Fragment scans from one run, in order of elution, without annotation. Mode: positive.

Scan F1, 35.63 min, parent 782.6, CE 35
(502.4) 30, (559.4) 17, (602.4) 100, (620.2) 81, (637.3) 18, (651.8) 12, (653.3) 22, (691.9) 12, (736.4) 31, (764.3) 31

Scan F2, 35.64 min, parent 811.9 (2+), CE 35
(667.0) 12, (679.7) 7, (680.7) 53, (723.5) 11, (737.1) 100, (737.9) 27, (788.7) 15, (1165.5) 11, (1166.5) 14, (1223.5) 7

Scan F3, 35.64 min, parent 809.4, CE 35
(379.0) 12, (680.5) 42, (681.5) 20, (697.5) 12, (749.6) 14, (764.2) 30, (780.3) 100, (781.4) 40, (790.7) 38, (791.6) 18

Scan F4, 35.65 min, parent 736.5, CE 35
(595.4) 100

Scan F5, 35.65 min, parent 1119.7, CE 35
(430.4) 14, (478.5) 69, (501.0) 100, (611.3) 22, (725.4) 35, (1101.3) 27

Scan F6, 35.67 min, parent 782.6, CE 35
(502.3) 35, (517.3) 10, (520.3) 38, (554.1) 22, (602.4) 100, (620.2) 64, (699.4) 14, (708.2) 19, (750.6) 12, (764.2) 42

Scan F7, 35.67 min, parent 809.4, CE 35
(559.2) 15, (680.2) 20, (697.4) 14, (735.4) 23, (749.5) 22, (764.4) 14, (780.3) 100, (781.3) 45, (790.5) 23, (791.6) 43

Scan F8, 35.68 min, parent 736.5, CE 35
(595.4) 100

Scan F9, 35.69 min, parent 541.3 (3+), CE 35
(491.3) 14, (509.6) 9, (525.7) 5, (679.9) 5, (736.5) 100

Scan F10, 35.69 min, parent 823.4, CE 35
(548.4) 11, (553.4) 100, (554.2) 7, (583.4) 5, (660.9) 4, (805.4) 6

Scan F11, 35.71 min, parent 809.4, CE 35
(492.4) 11, (535.2) 11, (604.2) 11, (680.4) 11, (764.4) 15, (780.4) 100, (781.4) 44, (790.4) 39, (791.4) 29, (792.4) 15

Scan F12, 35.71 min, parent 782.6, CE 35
(451.3) 29, (502.3) 47, (520.2) 17, (549.0) 34, (602.3) 47, (604.6) 23, (620.5) 100, (708.3) 11, (731.8) 11, (748.1) 22

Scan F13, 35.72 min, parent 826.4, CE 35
(409.2) 47, (455.2) 56, (669.3) 38, (695.7) 45, (696.9) 49, (715.2) 100, (732.8) 50, (752.4) 43, (760.1) 49, (808.7) 57

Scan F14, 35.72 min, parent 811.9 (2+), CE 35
(667.0) 18, (680.1) 32, (680.9) 61, (723.2) 21, (736.8) 68, (737.5) 100, (788.7) 25, (794.1) 15, (1165.5) 16, (1166.5) 23

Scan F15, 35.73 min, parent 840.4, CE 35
(377.5) 36, (423.4) 25, (441.3) 53, (469.1) 100, (728.8) 27, (745.5) 27, (747.0) 51, (759.7) 23, (776.9) 49, (805.0) 25

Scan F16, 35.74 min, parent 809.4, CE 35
(396.1) 9, (535.3) 8, (679.0) 10, (680.4) 25, (697.3) 10, (780.5) 100, (781.5) 24, (790.4) 12, (791.4) 18, (792.5) 9

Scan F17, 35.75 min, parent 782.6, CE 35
(502.3) 100, (520.6) 62, (620.3) 19, (624.4) 32, (652.1) 18, (676.4) 16, (693.8) 24, (708.6) 53, (754.2) 17, (763.9) 57

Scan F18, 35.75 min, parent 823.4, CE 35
(548.7) 8, (553.5) 100, (554.2) 6

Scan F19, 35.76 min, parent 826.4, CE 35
(437.3) 58, (455.2) 100, (687.7) 45, (696.1) 59, (732.8) 47, (752.5) 82, (779.8) 37, (791.0) 56, (794.6) 71, (808.8) 92

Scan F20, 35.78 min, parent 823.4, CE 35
(536.8) 4, (553.6) 100

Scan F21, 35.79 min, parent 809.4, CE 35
(680.4) 19, (681.3) 22, (698.4) 18, (735.8) 19, (762.2) 16, (780.5) 100, (781.5) 70, (790.3) 18, (791.3) 46, (792.5) 23

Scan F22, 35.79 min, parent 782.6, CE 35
(502.6) 38, (520.3) 22, (608.8) 56, (643.6) 47, (697.8) 31, (707.8) 64, (735.8) 48, (736.5) 100, (764.4) 29, (772.0) 72

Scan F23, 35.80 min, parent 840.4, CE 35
(395.4) 16, (405.4) 16, (423.3) 24, (441.3) 19, (469.2) 100, (701.2) 25, (729.0) 16, (747.0) 21, (776.8) 30, (822.0) 17

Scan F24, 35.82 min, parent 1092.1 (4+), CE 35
(621.3) 19, (797.3) 17, (944.4) 100, (978.4) 30, (1044.6) 73, (1074.5) 14, (1268.2) 45, (1565.8) 25

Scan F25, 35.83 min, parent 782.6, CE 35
(500.4) 11, (502.3) 67, (520.3) 100, (651.3) 17, (670.1) 22, (698.3) 11, (708.4) 11, (711.4) 12, (735.8) 16, (742.9) 17

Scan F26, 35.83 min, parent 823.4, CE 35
(548.3) 6, (553.6) 100, (682.3) 4, (810.5) 6

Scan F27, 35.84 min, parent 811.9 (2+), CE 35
(666.2) 9, (667.1) 13, (680.2) 25, (681.0) 45, (723.1) 14, (736.7) 29, (737.4) 100, (788.9) 26, (1165.5) 11, (1166.5) 15

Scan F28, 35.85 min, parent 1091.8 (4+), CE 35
(921.7) 29, (1047.5) 52, (1056.5) 28, (1057.2) 38, (1058.9) 54, (1064.8) 76, (1068.7) 64, (1182.7) 39, (1250.0) 100, (1469.9) 44

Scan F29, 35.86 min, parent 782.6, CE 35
(406.3) 57, (502.2) 100, (520.3) 63, (577.4) 27, (610.2) 35, (622.2) 28, (676.6) 32, (688.2) 77, (742.2) 33, (764.2) 36

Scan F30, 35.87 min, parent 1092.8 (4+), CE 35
(1059.0) 100, (1059.6) 23, (1072.7) 19, (1143.3) 60, (1192.3) 72, (1221.6) 41, (1313.8) 28, (1362.8) 82, (1393.7) 20, (1411.9) 17

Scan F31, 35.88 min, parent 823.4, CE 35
(420.5) 10, (548.8) 12, (553.5) 100, (554.2) 19, (661.3) 11, (682.9) 10, (697.1) 5, (752.3) 4, (772.9) 4, (810.7) 11

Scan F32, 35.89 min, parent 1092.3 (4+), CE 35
(510.6) 28, (820.6) 21, (943.1) 20, (1048.8) 100, (1058.6) 81, (1063.6) 40, (1191.7) 45, (1287.0) 73, (1392.9) 57, (1430.3) 27

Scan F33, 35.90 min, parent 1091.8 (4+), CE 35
(870.4) 63, (911.5) 12, (945.2) 6, (981.2) 11, (1006.3) 14, (1039.0) 30, (1063.6) 100, (1073.4) 9, (1074.5) 6, (1320.1) 27

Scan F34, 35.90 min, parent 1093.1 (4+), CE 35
(1011.5) 20, (1059.4) 100, (1143.3) 39, (1192.5) 35, (1221.8) 15, (1314.1) 45, (1336.1) 15, (1362.9) 59, (1393.8) 17, (1412.7) 15

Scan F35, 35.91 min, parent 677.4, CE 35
(429.6) 81, (438.5) 40, (448.3) 49, (502.1) 26, (507.6) 30, (515.3) 50, (533.4) 56, (564.1) 100, (617.4) 37, (627.2) 83

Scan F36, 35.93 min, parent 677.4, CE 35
(288.4) 34, (338.2) 83, (430.9) 32, (493.1) 34, (550.2) 39, (585.3) 95, (592.4) 28, (596.7) 75, (602.8) 100, (627.2) 57

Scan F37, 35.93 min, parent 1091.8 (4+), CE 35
(433.9) 26, (476.3) 24, (560.3) 39, (1019.8) 71, (1058.0) 36, (1059.1) 63, (1064.4) 100, (1073.5) 50, (1336.1) 42, (1336.9) 29

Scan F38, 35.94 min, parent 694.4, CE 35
(261.1) 37, (303.2) 17, (335.2) 19, (353.3) 81, (429.1) 17, (497.3) 86, (514.8) 16, (586.6) 16, (659.1) 100, (676.7) 58

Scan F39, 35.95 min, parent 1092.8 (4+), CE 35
(1022.4) 23, (1059.2) 100, (1105.8) 28, (1192.6) 36, (1221.6) 36, (1314.1) 54, (1363.1) 42, (1393.0) 29, (1393.6) 19, (1411.8) 32

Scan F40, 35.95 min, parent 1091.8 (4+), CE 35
(657.8) 16, (674.9) 100, (727.3) 45, (933.6) 67, (961.9) 98, (1004.5) 37, (1049.4) 34, (1063.6) 71, (1074.7) 30

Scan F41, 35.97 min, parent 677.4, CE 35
(332.5) 36, (338.1) 19, (347.1) 26, (356.2) 25, (484.1) 73, (506.3) 28, (509.1) 43, (515.0) 43, (536.5) 74, (659.6) 100

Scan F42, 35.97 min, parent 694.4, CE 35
(243.2) 9, (261.2) 11, (335.5) 18, (352.9) 15, (429.2) 14, (497.4) 56, (514.6) 34, (659.2) 100, (675.8) 17, (676.6) 40

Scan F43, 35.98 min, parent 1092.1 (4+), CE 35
(460.0) 21, (875.7) 42, (1001.4) 37, (1026.7) 20, (1027.9) 56, (1058.4) 71, (1313.4) 45, (1320.3) 66, (1362.3) 100, (1532.4) 27

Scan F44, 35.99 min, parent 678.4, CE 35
(356.2) 29, (439.5) 31, (467.5) 45, (528.1) 24, (531.3) 35, (537.3) 32, (571.9) 45, (599.1) 27, (628.5) 26, (660.5) 100

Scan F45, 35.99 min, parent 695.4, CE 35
(354.4) 42, (373.4) 39, (497.0) 53, (498.2) 100, (544.8) 43, (625.3) 52, (659.9) 63, (660.5) 35, (676.7) 32, (677.6) 25

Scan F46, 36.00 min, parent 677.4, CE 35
(383.1) 25, (518.3) 26, (521.4) 99, (522.2) 26, (527.5) 28, (542.3) 41, (594.8) 100, (635.4) 28, (659.6) 49, (665.2) 26

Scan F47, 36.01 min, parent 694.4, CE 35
(353.1) 28, (411.4) 15, (472.4) 13, (497.2) 65, (514.9) 48, (553.6) 23, (636.6) 26, (659.1) 100, (662.4) 29, (676.7) 28

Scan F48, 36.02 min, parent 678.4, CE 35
(331.1) 10, (353.6) 24, (365.3) 23, (515.0) 12, (515.7) 22, (581.1) 65, (616.0) 18, (624.1) 14, (633.6) 20, (660.5) 100

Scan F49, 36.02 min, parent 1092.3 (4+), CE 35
(335.3) 13, (748.6) 24, (751.3) 11, (859.6) 48, (1058.6) 100, (1063.6) 23

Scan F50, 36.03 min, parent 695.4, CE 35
(353.8) 62, (489.1) 65, (514.9) 100, (532.2) 62, (578.9) 34, (583.6) 36, (597.4) 63, (598.6) 70, (649.4) 40, (674.4) 49

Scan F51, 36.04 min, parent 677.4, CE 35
(230.2) 35, (349.0) 37, (358.2) 59, (477.1) 34, (497.4) 38, (505.3) 34, (514.7) 100, (592.1) 33, (596.5) 48, (659.3) 94

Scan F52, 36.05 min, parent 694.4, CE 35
(261.2) 36, (289.3) 67, (335.3) 54, (353.3) 98, (497.4) 63, (532.3) 85, (596.1) 82, (637.2) 34, (659.3) 93, (676.5) 100

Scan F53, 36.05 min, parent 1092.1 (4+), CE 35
(704.5) 53, (726.1) 79, (739.9) 11, (934.9) 53, (979.4) 25, (1037.5) 48, (1047.4) 14, (1064.7) 72, (1393.2) 100, (1402.4) 85

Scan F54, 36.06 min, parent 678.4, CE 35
(430.6) 23, (516.4) 58, (521.2) 45, (537.5) 93, (566.7) 45, (590.3) 97, (602.4) 100, (633.2) 28, (660.2) 26, (661.5) 18

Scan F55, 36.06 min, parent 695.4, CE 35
(329.1) 40, (358.7) 100, (514.2) 27, (548.4) 69, (583.8) 42, (597.5) 39, (660.3) 46, (665.1) 44, (677.0) 90, (677.8) 27

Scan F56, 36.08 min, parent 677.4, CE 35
(273.4) 40, (506.2) 63, (539.4) 70, (570.0) 39, (588.5) 53, (596.1) 89, (615.2) 36, (658.8) 52, (659.6) 100, (660.2) 73

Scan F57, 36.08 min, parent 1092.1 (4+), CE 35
(724.2) 35, (890.2) 32, (1059.0) 100, (1063.0) 38, (1063.9) 41, (1075.6) 34, (1241.1) 75, (1408.8) 46, (1609.1) 56, (1714.4) 68

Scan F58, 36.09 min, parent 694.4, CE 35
(345.3) 69, (353.1) 33, (379.2) 49, (395.2) 37, (576.5) 78, (659.3) 60, (666.2) 53, (671.7) 62, (675.6) 57, (676.2) 100

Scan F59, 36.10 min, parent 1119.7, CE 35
(766.3) 20, (953.2) 11, (956.9) 28, (1063.2) 22, (1074.9) 63, (1097.7) 12, (1099.1) 100, (1101.2) 60, (1103.8) 75, (1108.2) 62

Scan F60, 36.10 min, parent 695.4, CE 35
(251.4) 40, (267.3) 25, (330.2) 46, (483.1) 34, (532.7) 29, (539.0) 30, (597.4) 30, (677.6) 42, (680.1) 27, (683.2) 100

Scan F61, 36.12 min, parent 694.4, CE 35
(260.3) 30, (385.3) 35, (497.3) 82, (513.9) 24, (553.4) 100, (632.0) 23, (634.3) 43, (657.9) 22, (662.1) 25, (676.5) 28

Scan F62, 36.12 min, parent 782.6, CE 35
(502.4) 85, (520.3) 86, (641.4) 48, (647.7) 46, (684.7) 34, (698.4) 32, (707.9) 100, (719.7) 57, (764.3) 39, (765.1) 33

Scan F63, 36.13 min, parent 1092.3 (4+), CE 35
(690.5) 40, (715.3) 49, (912.4) 32, (977.8) 100, (980.7) 35, (1023.5) 46, (1059.2) 78, (1336.0) 86, (1387.5) 35, (1523.7) 42

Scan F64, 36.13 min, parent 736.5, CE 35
(595.4) 100

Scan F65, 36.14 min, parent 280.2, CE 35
(118.2) 13, (249.0) 100

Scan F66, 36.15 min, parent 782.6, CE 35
(325.0) 31, (502.4) 100, (520.4) 94, (539.4) 27, (610.7) 17, (651.1) 29, (674.5) 49, (736.4) 25, (750.9) 23, (764.4) 34

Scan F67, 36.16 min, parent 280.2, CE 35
(118.2) 21, (249.1) 100

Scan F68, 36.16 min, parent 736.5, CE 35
(595.3) 100

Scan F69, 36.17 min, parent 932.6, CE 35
(336.9) 100, (498.4) 37, (638.1) 99, (681.5) 97, (697.3) 31, (770.3) 90, (872.6) 22, (902.6) 28, (914.1) 95

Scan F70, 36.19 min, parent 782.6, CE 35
(275.4) 37, (502.3) 100, (520.5) 60, (590.9) 45, (599.3) 59, (616.1) 31, (702.7) 39, (736.1) 36, (745.9) 27, (750.6) 26

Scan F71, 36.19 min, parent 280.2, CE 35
(118.3) 30, (249.0) 100

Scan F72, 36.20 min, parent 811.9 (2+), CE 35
(666.8) 8, (680.2) 31, (681.0) 36, (723.2) 14, (737.1) 100, (738.0) 24, (788.8) 18, (794.2) 12, (1165.5) 10, (1166.5) 15

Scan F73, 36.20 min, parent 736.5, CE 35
(595.3) 100

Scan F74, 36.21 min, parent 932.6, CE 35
(554.7) 31, (606.1) 59, (613.6) 59, (655.2) 43, (682.3) 26, (690.5) 20, (790.5) 85, (888.2) 46, (914.4) 100, (915.1) 41

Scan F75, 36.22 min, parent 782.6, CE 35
(337.4) 24, (502.2) 68, (520.4) 56, (553.3) 43, (623.6) 43, (708.4) 51, (736.8) 95, (738.8) 28, (750.1) 25, (764.6) 100

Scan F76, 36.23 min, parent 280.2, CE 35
(118.2) 19, (249.0) 100

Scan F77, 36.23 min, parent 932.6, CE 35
(429.5) 61, (453.3) 78, (524.2) 34, (613.5) 44, (618.5) 30, (770.3) 100, (775.6) 29, (858.4) 40, (887.3) 61, (888.7) 44

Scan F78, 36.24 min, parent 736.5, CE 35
(595.3) 100

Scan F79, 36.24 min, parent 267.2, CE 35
(109.2) 12, (121.2) 31, (183.4) 13, (221.2) 16, (226.0) 14, (239.1) 33, (240.1) 16, (249.2) 100, (250.0) 34, (250.9) 16

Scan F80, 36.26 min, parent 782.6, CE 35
(451.2) 25, (454.8) 25, (502.3) 78, (520.3) 72, (651.1) 53, (684.7) 36, (699.7) 34, (736.1) 67, (747.1) 27, (764.0) 100

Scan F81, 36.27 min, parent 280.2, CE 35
(118.2) 26, (244.1) 5, (249.1) 100

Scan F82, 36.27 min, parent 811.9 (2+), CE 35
(679.9) 11, (680.7) 51, (723.6) 14, (736.7) 35, (737.3) 100, (738.0) 20, (788.8) 14, (794.3) 14, (1165.5) 10, (1166.5) 16

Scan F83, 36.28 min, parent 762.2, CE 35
(244.2) 6, (269.4) 12, (308.1) 89, (319.2) 6, (375.8) 100, (513.9) 6, (584.4) 12, (663.3) 8, (716.0) 10, (719.4) 11

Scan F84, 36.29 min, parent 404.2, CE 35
(369.1) 7, (386.5) 24, (387.1) 100

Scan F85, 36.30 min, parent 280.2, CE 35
(118.2) 15, (249.1) 100

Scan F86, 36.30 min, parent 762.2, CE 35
(308.1) 100, (375.6) 60, (376.2) 46, (553.7) 28, (649.5) 22, (712.1) 20, (719.3) 28, (741.7) 10, (743.6) 28, (744.4) 11

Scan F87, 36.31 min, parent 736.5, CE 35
(595.3) 100

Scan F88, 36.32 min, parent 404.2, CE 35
(386.5) 21, (387.2) 100

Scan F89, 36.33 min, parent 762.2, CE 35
(308.2) 10, (376.0) 100, (576.2) 4, (644.4) 5, (674.3) 5, (705.4) 4, (719.2) 7, (730.4) 7, (733.1) 4

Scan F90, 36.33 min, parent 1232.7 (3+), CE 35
(1092.9) 52, (1127.1) 18, (1211.9) 27, (1366.6) 44, (1367.3) 85, (1416.4) 31, (1489.8) 100, (1490.6) 24, (1546.7) 14, (1638.7) 32

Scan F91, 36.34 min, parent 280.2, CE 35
(118.2) 13, (249.1) 100

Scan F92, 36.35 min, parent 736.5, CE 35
(595.4) 100

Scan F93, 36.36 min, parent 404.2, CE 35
(304.3) 5, (355.1) 5, (386.6) 39, (387.2) 100

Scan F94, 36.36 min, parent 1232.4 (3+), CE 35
(717.9) 11, (1053.9) 13, (1086.2) 12, (1092.6) 37, (1127.1) 13, (1212.7) 15, (1366.4) 100, (1367.1) 16, (1489.7) 34, (1629.2) 16

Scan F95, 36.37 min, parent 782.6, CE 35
(442.9) 41, (502.5) 62, (520.3) 44, (582.0) 97, (599.4) 100, (641.2) 69, (715.0) 42, (736.3) 80, (738.0) 63, (763.8) 71

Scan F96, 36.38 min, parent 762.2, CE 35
(308.2) 41, (376.0) 100, (379.1) 9, (380.5) 12, (548.6) 13, (553.3) 24, (585.5) 9, (620.9) 9, (734.3) 12, (740.2) 12

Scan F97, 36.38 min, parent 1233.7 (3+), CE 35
(700.1) 12, (1092.7) 26, (1127.2) 12, (1212.2) 21, (1366.7) 46, (1367.5) 68, (1416.3) 33, (1490.2) 100, (1638.6) 27, (1639.4) 11

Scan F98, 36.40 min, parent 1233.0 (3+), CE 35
(865.3) 17, (1086.4) 25, (1158.1) 16, (1366.6) 100, (1367.4) 52, (1416.2) 20, (1489.4) 88, (1490.4) 26, (1629.4) 46, (1638.5) 35

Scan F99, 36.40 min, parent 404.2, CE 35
(355.1) 5, (360.0) 4, (386.3) 18, (387.0) 100

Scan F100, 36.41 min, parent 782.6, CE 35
(502.4) 100, (515.8) 23, (520.4) 51, (611.0) 20, (673.2) 24, (699.5) 41, (704.2) 32, (708.0) 35, (736.4) 76, (760.0) 36

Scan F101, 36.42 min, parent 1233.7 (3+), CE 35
(700.1) 22, (1092.8) 20, (1212.0) 16, (1366.3) 14, (1367.0) 64, (1367.8) 16, (1416.5) 42, (1490.0) 100, (1490.8) 19, (1639.0) 15

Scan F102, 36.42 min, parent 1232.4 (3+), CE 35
(718.2) 22, (1052.8) 41, (1092.3) 100, (1103.2) 15, (1168.8) 65, (1366.3) 19, (1480.6) 51, (1489.4) 8

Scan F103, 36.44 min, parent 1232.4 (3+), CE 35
(1003.7) 51, (1092.5) 75, (1156.6) 48, (1184.0) 81, (1211.9) 51, (1366.3) 65, (1367.1) 100, (1489.3) 78, (1490.1) 84, (1638.7) 68

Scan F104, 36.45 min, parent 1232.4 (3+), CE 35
(1086.3) 72, (1211.4) 100, (1367.5) 44

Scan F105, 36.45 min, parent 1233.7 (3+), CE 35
(700.1) 23, (1092.8) 51, (1212.2) 29, (1366.6) 50, (1367.3) 80, (1416.0) 20, (1416.7) 44, (1489.5) 28, (1490.2) 100, (1638.8) 33

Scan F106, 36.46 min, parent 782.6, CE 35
(498.2) 24, (502.3) 100, (520.3) 61, (529.2) 28, (532.5) 39, (610.4) 35, (620.2) 20, (682.5) 23, (703.4) 24, (758.2) 20

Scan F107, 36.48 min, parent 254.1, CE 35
(103.2) 6, (129.3) 9, (151.1) 100, (152.1) 48, (153.2) 4, (185.2) 4, (226.2) 10, (238.1) 9, (239.2) 8

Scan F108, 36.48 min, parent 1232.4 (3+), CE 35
(889.3) 33, (1086.4) 22, (1090.9) 31, (1092.6) 53, (1141.5) 49, (1366.5) 84, (1367.1) 68, (1416.6) 27, (1489.7) 100, (1490.4) 43

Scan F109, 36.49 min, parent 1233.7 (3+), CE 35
(965.1) 12, (1086.8) 11, (1092.8) 40, (1127.0) 11, (1212.7) 15, (1367.0) 76, (1416.1) 13, (1416.9) 28, (1490.2) 100, (1639.3) 10

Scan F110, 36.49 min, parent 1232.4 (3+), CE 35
(678.9) 58, (690.2) 30, (850.5) 14, (1023.7) 66, (1164.8) 90, (1366.1) 100, (1392.6) 32, (1489.2) 30, (1945.1) 46

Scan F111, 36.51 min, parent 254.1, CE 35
(129.2) 11, (130.3) 8, (151.2) 100, (152.2) 77, (179.1) 8, (196.9) 10, (198.5) 5, (225.1) 7, (226.2) 34, (239.1) 20

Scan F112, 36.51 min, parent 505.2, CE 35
(243.3) 7, (253.1) 74, (263.3) 12, (329.2) 100, (449.2) 7, (458.1) 12, (469.7) 9, (470.5) 7, (487.6) 6, (496.6) 5

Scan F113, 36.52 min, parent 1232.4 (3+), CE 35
(526.3) 23, (587.0) 23, (718.1) 24, (1092.6) 70, (1366.3) 97, (1366.9) 99, (1415.8) 50, (1489.6) 100, (1629.4) 29, (1638.2) 27

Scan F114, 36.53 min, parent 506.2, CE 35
(253.2) 6, (254.2) 8, (263.1) 100, (263.8) 23, (276.8) 5, (289.4) 5, (307.3) 11, (329.6) 8, (381.1) 8, (425.1) 5

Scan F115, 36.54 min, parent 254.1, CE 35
(129.1) 11, (130.2) 7, (151.1) 100, (152.2) 52, (168.4) 7, (197.2) 5, (225.2) 7, (238.1) 10, (239.2) 12, (240.1) 6

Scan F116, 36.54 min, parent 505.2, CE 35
(182.1) 7, (253.1) 100, (293.1) 7, (329.1) 98, (413.5) 5, (431.2) 9, (470.2) 12, (477.4) 10, (487.3) 5, (490.4) 11

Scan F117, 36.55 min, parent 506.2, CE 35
(253.1) 6, (254.1) 16, (263.3) 100, (289.3) 6, (307.2) 4, (425.3) 6, (497.9) 6

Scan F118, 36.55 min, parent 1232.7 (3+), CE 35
(700.1) 23, (1092.5) 59, (1141.6) 24, (1212.5) 17, (1365.9) 54, (1366.8) 69, (1416.2) 40, (1489.6) 100, (1629.5) 17, (1638.4) 26
